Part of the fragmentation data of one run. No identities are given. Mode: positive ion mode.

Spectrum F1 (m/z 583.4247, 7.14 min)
high (above 30% of base peak): m/z 293.178 311.189 329.200
mid (5-30%): m/z 312.192 334.205 347.212 352.216 583.422

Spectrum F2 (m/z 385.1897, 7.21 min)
high (above 30% of base peak): m/z 283.158
mid (5-30%): m/z 265.147 284.162 301.168 306.174 317.207 339.185

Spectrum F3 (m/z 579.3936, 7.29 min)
high (above 30% of base peak): m/z 327.184 345.195
mid (5-30%): m/z 309.173 328.188 350.200 579.394

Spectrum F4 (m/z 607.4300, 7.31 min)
high (above 30% of base peak): m/z 327.184 337.205 345.195
mid (5-30%): m/z 203.081 309.172 319.194 328.188 338.210 350.200 355.216 378.232 607.424
low (below 5%): m/z 315.191

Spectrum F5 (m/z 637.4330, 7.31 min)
high (above 30% of base peak): m/z 319.194 337.205
mid (5-30%): m/z 320.197 338.208 339.190 355.215 356.218 378.232

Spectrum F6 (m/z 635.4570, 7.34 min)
high (above 30% of base peak): m/z 319.194 337.205 355.216
mid (5-30%): m/z 338.208 360.221 378.231

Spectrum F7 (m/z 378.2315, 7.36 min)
high (above 30% of base peak): m/z 319.194 337.205 355.216
mid (5-30%): m/z 320.197 337.169 338.209 378.232
low (below 5%): m/z 356.218 360.223

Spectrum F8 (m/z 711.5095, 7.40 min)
high (above 30% of base peak): m/z 319.194 337.205 339.222 355.216 357.231
mid (5-30%): m/z 321.209 338.209 378.230 413.258 711.507
low (below 5%): m/z 279.268 353.306

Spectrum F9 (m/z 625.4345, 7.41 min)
high (above 30% of base peak): m/z 319.194 337.205
mid (5-30%): m/z 338.209 355.216

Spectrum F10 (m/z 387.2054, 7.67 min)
high (above 30% of base peak): m/z 285.173 303.184 345.238 346.241
mid (5-30%): m/z 267.163 308.189 326.199 341.200 387.208
low (below 5%): m/z 286.178 304.188

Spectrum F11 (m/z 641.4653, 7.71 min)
high (above 30% of base peak): m/z 321.210 339.221 357.231
mid (5-30%): m/z 322.213 340.224 358.234 362.236 375.241 380.247 641.468

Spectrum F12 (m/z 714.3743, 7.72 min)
high (above 30% of base peak): m/z 88.997 273.180 376.129
mid (5-30%): m/z 62.982 162.907 274.183 390.111 394.139 714.376
low (below 5%): m/z 374.113

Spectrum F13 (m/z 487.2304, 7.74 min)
high (above 30% of base peak): m/z 487.231
mid (5-30%): m/z 142.938 367.281
low (below 5%): m/z 407.274

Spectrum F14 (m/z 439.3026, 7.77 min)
high (above 30% of base peak): m/z 439.303
mid (5-30%): m/z 170.995 174.990 189.006 201.042 275.079 285.099 295.223 339.183 355.178 373.188
low (below 5%): m/z 145.086 177.005 185.011 187.026 191.001 199.026 203.021 203.038 217.037 229.037 257.068 271.084 299.115 337.165 351.251 357.201 375.182

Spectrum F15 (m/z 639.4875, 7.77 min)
high (above 30% of base peak): m/z 321.210 339.221 357.231
mid (5-30%): m/z 340.224 358.234 362.236 380.246 639.489

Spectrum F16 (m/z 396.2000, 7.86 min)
high (above 30% of base peak): m/z 373.188
mid (5-30%): m/z 116.984 131.000 145.016 158.995 170.995 171.031 173.011 174.990 185.011 185.047 187.026 189.006 189.041 199.026 199.063 201.042 203.021 213.042 215.058 217.037 229.073 231.089 243.089 355.178 372.191 374.192 396.204

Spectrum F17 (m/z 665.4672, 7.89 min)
high (above 30% of base peak): m/z 337.204 355.216
mid (5-30%): m/z 356.219 373.226 378.232

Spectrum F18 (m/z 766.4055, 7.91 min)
high (above 30% of base peak): m/z 299.195
mid (5-30%): m/z 88.997 402.145 766.404
low (below 5%): m/z 62.982 162.908 183.149 211.144 300.198 689.913

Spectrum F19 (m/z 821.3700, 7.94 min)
high (above 30% of base peak): m/z 175.087 205.097
mid (5-30%): m/z 85.076 113.029 114.037 121.029 126.037 128.053 143.064 155.064 174.055 275.084 557.271 583.290
low (below 5%): m/z 102.037 229.097

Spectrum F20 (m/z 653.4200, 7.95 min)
high (above 30% of base peak): m/z 337.205 355.216
mid (5-30%): m/z 89.060 170.995 173.010 174.990 189.006 201.042 275.079 285.099 338.208 355.178 356.220 371.187 372.192 373.187 373.227 378.231
low (below 5%): m/z 187.027 229.037 270.076 271.082 309.279

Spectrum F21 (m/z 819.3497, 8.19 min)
high (above 30% of base peak): m/z 203.081
mid (5-30%): m/z 114.037 126.037 128.052 131.065 139.087 153.048 204.084 229.098 273.069 325.211 557.274 583.283
low (below 5%): m/z 154.032 263.052

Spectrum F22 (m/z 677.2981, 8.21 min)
high (above 30% of base peak): m/z 409.175 677.296
mid (5-30%): m/z 181.025 410.179 471.129 621.235

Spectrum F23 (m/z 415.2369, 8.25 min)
high (above 30% of base peak): m/z 313.204 331.216
mid (5-30%): m/z 263.047 295.194 314.208 319.109 336.220 369.229 375.173 415.237

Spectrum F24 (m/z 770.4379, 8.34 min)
high (above 30% of base peak): m/z 88.997 301.211
mid (5-30%): m/z 162.907 302.214 404.159 418.138 422.168 770.434

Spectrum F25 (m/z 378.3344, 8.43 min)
high (above 30% of base peak): m/z 189.006 337.167 378.334
mid (5-30%): m/z 140.985 143.000 153.021 157.016 165.021 167.036 169.016 170.995 171.031 174.990 181.052 183.031 185.011 199.026 201.005 203.021 211.027 213.042 215.022 225.042 229.037 239.057 253.073 335.151 338.170

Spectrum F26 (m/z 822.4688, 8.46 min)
high (above 30% of base peak): m/z 327.227
mid (5-30%): m/z 62.982 88.997 162.907 328.230 430.175 822.468

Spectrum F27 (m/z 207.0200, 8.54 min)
high (above 30% of base peak): m/z 115.964 133.975
mid (5-30%): m/z 84.960 156.991 165.991 184.001

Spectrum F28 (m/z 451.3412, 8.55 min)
high (above 30% of base peak): m/z 71.086 81.070 95.085 99.080 121.101
mid (5-30%): m/z 57.034 67.055 69.070 71.049 79.054 83.086 85.065 89.060 93.070 97.101 105.070 107.086 109.101 119.085 123.117 133.101 135.117 139.112 147.117 261.222 279.232
low (below 5%): m/z 173.133 189.164

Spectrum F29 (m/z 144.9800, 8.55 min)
high (above 30% of base peak): m/z 121.966
mid (5-30%): m/z 62.929 103.956 144.982

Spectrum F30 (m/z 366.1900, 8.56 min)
high (above 30% of base peak): m/z 174.990 185.011 189.006 199.026 203.021 325.167
mid (5-30%): m/z 131.000 143.000 145.016 153.021 157.016 167.037 170.995 171.031 181.052 195.068 209.084 212.021 213.043 217.037 223.100 226.038 227.057 241.073 321.135 323.151 325.271 343.179

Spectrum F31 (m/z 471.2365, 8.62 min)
high (above 30% of base peak): m/z 471.236
mid (5-30%): m/z 142.939
low (below 5%): m/z 99.080 173.117 327.220 391.280

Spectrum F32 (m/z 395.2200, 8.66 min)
high (above 30% of base peak): m/z 116.972 158.995 173.011 174.990 177.006 189.006 313.166 331.177 349.189
mid (5-30%): m/z 116.984 131.000 140.001 143.000 145.016 157.016 167.036 170.995 181.052 185.010 187.026 191.021 195.068 199.026 203.021 209.083 354.193 367.198 372.205

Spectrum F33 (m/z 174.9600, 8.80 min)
high (above 30% of base peak): m/z 133.930 151.941
mid (5-30%): m/z 92.904 116.972 169.951 174.957
low (below 5%): m/z 134.071

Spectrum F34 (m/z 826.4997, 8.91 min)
high (above 30% of base peak): m/z 88.997 329.242
mid (5-30%): m/z 70.065 162.907 183.149 211.145 330.247 432.192 446.169 450.201 826.503

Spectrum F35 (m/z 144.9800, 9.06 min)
high (above 30% of base peak): m/z 121.966
mid (5-30%): m/z 62.929 103.955 144.982

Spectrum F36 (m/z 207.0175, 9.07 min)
high (above 30% of base peak): m/z 115.964 133.975
mid (5-30%): m/z 156.991 165.991 184.002
low (below 5%): m/z 165.114

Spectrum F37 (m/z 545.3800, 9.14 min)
high (above 30% of base peak): m/z 545.381
mid (5-30%): m/z 71.086 73.071 164.923 178.902 317.208 411.133

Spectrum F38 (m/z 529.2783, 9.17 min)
high (above 30% of base peak): m/z 529.278
mid (5-30%): m/z 142.938
low (below 5%): m/z 68.941 137.053 397.295 409.332 425.327

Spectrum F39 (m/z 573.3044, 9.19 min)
high (above 30% of base peak): m/z 573.304
mid (5-30%): m/z 142.938 453.354
low (below 5%): m/z 71.932 72.912 80.948 168.905 225.277 249.049 445.144 454.359 493.348 527.920

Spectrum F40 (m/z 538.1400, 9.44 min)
high (above 30% of base peak): m/z 223.064 225.043 282.278 299.061
mid (5-30%): m/z 91.057 167.055 227.023 281.052 281.295 283.282 299.305 300.062
low (below 5%): m/z 149.045

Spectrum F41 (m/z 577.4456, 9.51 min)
high (above 30% of base peak): m/z 577.442
mid (5-30%): m/z 57.070 71.086 81.070 83.086 85.101 95.086 109.101 123.116 306.024 321.238 377.266
low (below 5%): m/z 167.856

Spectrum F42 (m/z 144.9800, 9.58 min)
high (above 30% of base peak): m/z 121.966
mid (5-30%): m/z 62.929 103.955 144.982

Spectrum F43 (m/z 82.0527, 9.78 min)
high (above 30% of base peak): m/z 54.034 67.029 82.053
mid (5-30%): m/z 50.060 52.964

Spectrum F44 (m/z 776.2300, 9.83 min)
high (above 30% of base peak): m/z 73.047 91.057 167.055 223.064 285.009 299.061 355.070 359.029
mid (5-30%): m/z 114.074 149.045 225.043 239.095 268.978 281.049 286.010 297.082 300.063 303.020 344.976 356.071 371.102 373.080 429.089

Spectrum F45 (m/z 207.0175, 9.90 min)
high (above 30% of base peak): m/z 115.964 133.975
mid (5-30%): m/z 156.991 165.991 184.001
low (below 5%): m/z 165.114

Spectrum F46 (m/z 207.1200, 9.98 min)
high (above 30% of base peak): m/z 115.964 133.975
mid (5-30%): m/z 156.991 165.991 184.001
low (below 5%): m/z 165.114

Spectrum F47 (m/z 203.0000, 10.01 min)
high (above 30% of base peak): m/z 99.002 117.960 119.957 121.043 121.076 133.076 161.107 162.103 186.103

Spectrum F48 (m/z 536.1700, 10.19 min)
high (above 30% of base peak): m/z 167.055 299.061
mid (5-30%): m/z 73.047 91.057 149.045 239.095 281.050 283.030 300.061 344.976 359.028 415.037
low (below 5%): m/z 223.063 225.043

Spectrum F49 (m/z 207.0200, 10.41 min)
high (above 30% of base peak): m/z 115.964
mid (5-30%): m/z 133.975 156.991 165.114 165.991 184.001

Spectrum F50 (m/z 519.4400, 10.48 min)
high (above 30% of base peak): m/z 177.054 519.439
mid (5-30%): m/z 54.981 57.070 129.837 195.232 293.844 432.768 493.443

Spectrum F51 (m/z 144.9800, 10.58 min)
high (above 30% of base peak): m/z 121.966
mid (5-30%): m/z 62.929 103.956 144.982

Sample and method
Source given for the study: food fermentation metagenome
Acquired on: Q Exactive
Preparation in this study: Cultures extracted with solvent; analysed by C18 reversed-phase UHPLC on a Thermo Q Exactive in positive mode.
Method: C18 RP-UHPLC positive, Q Exactive
Title: cheese cultures - Jan 2018
Tags: cheese, bacteria, fungi, untargeted
